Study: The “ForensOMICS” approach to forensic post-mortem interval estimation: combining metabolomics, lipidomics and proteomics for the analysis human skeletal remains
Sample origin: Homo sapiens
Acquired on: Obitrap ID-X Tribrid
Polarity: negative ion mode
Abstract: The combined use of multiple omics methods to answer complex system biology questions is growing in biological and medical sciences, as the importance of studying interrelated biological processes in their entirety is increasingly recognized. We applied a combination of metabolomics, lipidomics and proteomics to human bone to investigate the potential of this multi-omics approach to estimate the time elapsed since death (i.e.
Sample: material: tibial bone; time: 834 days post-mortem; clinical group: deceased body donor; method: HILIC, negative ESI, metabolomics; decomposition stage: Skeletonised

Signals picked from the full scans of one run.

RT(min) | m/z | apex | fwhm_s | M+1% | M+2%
1.71 | 444.244 | 1.2e5 | 6 | - | -
1.71 | 468.244 | 1.2e5 | 9 | - | -
1.71 | 408.187 | 1.1e5 | 6 | - | -
1.71 | 569.292 | 1.1e5 | 7 | - | -
1.71 | 359.192 | 1.0e5 | 8 | - | -
1.71 | 480.244 | 9.2e4 | 5 | - | -
1.71 | 598.319 | 8.7e4 | 8 | - | -
1.71 | 380.192 | 8.2e4 | 9 | - | -
1.71 | 392.975 | 7.9e4 | 5 | - | -
1.71 | 545.234 | 7.8e4 | 8 | - | -
1.71 | 571.308 | 7.5e4 | 8 | - | -
1.71 | 445.206 | 7.3e4 | 6 | - | -
1.71 | 622.319 | 7.3e4 | 11 | - | -
1.71 | 461.200 | 7.1e4 | 4 | - | -
1.71 | 625.331 | 6.8e4 | 8 | - | -
1.71 | 568.307 | 6.1e4 | 14 | - | -
1.71 | 472.220 | 6.1e4 | 11 | - | -
1.71 | 469.276 | 5.9e4 | 10 | - | -
1.71 | 504.244 | 5.8e4 | 4 | - | -
1.71 | 460.219 | 5.5e4 | 2 | - | -
1.71 | 585.287 | 5.3e4 | 5 | - | -
1.72 | 486.255 | 1.1e5 | 8 | - | -
1.72 | 522.982 | 1.0e5 | 4 | - | -
1.72 | 506.988 | 9.9e4 | 5 | - | -
1.72 | 413.202 | 9.2e4 | 8 | - | -
1.72 | 450.234 | 8.6e4 | 5 | - | -
1.72 | 376.183 | 6.8e4 | 4 | - | -
1.72 | 499.287 | 6.6e4 | 4 | - | -
1.72 | 354.213 | 6.3e4 | 9 | - | -
1.72 | 394.208 | 6.1e4 | 11 | - | -
1.72 | 448.218 | 5.6e4 | 9 | - | -
1.72 | 708.368 | 5.3e4 | 5 | - | -
1.72 | 502.229 | 4.8e4 | 5 | - | -
1.72 | 550.313 | 4.8e4 | 4 | - | -
1.72 | 387.166 | 4.8e4 | 6 | - | -
1.72 | 457.227 | 4.3e4 | 5 | - | -
1.72 | 402.233 | 4.0e4 | 6 | - | -
1.73 | 553.297 | 1.1e5 | 5 | - | -
1.73 | 436.218 | 1.1e5 | 8 | - | -
1.73 | 438.234 | 1.1e5 | 10 | - | -
1.73 | 562.954 | 1.1e5 | 5 | - | -
1.73 | 427.217 | 8.7e4 | 6 | - | -
1.73 | 415.218 | 7.9e4 | 10 | - | -
1.73 | 414.234 | 7.8e4 | 9 | - | -
1.73 | 390.198 | 4.9e4 | 5 | - | -
1.73 | 392.192 | 4.3e4 | 5 | - | -
1.74 | 463.325 | 1.2e5 | 11 | - | -
1.74 | 401.202 | 1.1e5 | 9 | - | -
1.74 | 679.462 | 1.0e5 | 6 | - | -
1.74 | 385.207 | 9.6e4 | 11 | - | -
1.74 | 395.191 | 9.1e4 | 8 | - | -
1.74 | 500.271 | 8.8e4 | 7 | - | -
1.74 | 410.239 | 6.6e4 | 6 | - | -
1.74 | 425.201 | 6.4e4 | 7 | - | -
1.74 | 585.323 | 6.4e4 | 8 | - | -
1.74 | 535.019 | 6.3e4 | 8 | - | -
1.74 | 475.269 | 5.5e4 | 6 | - | -
1.74 | 496.239 | 5.4e4 | 10 | - | -
1.74 | 443.193 | 5.1e4 | 2 | - | -
1.74 | 425.218 | 5.1e4 | 4 | - | -
1.74 | 357.212 | 4.8e4 | 7 | - | -
1.74 | 682.379 | 3.9e4 | 3 | - | -
1.74 | 407.191 | 3.7e4 | 3 | - | -
1.74 | 361.172 | 3.3e4 | 4 | - | -
1.75 | 387.187 | 1.2e5 | 8 | - | -
1.75 | 397.207 | 1.1e5 | 9 | - | -
1.75 | 458.260 | 1.0e5 | 8 | - | -
1.75 | 452.249 | 8.7e4 | 6 | - | -
1.75 | 399.223 | 8.5e4 | 11 | - | -
1.75 | 381.212 | 8.4e4 | 11 | - | -
1.75 | 398.239 | 7.7e4 | 6 | - | -
1.75 | 403.218 | 7.4e4 | 8 | - | -
1.75 | 537.302 | 5.5e4 | 9 | - | -
1.75 | 365.181 | 5.3e4 | 9 | - | -
1.75 | 639.343 | 4.7e4 | 5 | - | -
1.75 | 424.254 | 4.3e4 | 9 | - | -
1.75 | 557.328 | 4.0e4 | 7 | - | -
1.75 | 494.259 | 3.8e4 | 6 | - | -
1.75 | 435.235 | 3.5e4 | 5 | - | -
1.75 | 368.229 | 3.0e4 | 10 | - | -
1.75 | 370.243 | 3.0e4 | 4 | - | -
1.76 | 367.197 | 1.1e5 | 10 | - | -
1.76 | 503.190 | 1.0e5 | 7 | - | -
1.76 | 454.265 | 9.9e4 | 10 | - | -
1.76 | 472.276 | 8.1e4 | 9 | - | -
1.76 | 498.254 | 7.8e4 | 6 | - | -
1.76 | 412.254 | 7.3e4 | 6 | - | -
1.76 | 429.233 | 6.3e4 | 7 | - | -
1.76 | 484.275 | 6.1e4 | 6 | - | -
1.76 | 445.228 | 6.0e4 | 9 | - | -
1.76 | 441.233 | 5.7e4 | 8 | - | -
1.76 | 445.186 | 4.4e4 | 9 | - | -
1.76 | 417.215 | 3.6e4 | 12 | - | -
1.77 | 375.273 | 7.5e4 | 9 | - | -
1.77 | 411.223 | 6.7e4 | 8 | - | -
1.77 | 391.196 | 6.2e4 | 6 | - | -
1.77 | 387.223 | 5.7e4 | 9 | - | -
1.77 | 582.320 | 5.1e4 | 6 | - | -
1.77 | 405.211 | 3.5e4 | 4 | - | -
1.78 | 444.281 | 1.0e5 | 7 | - | -
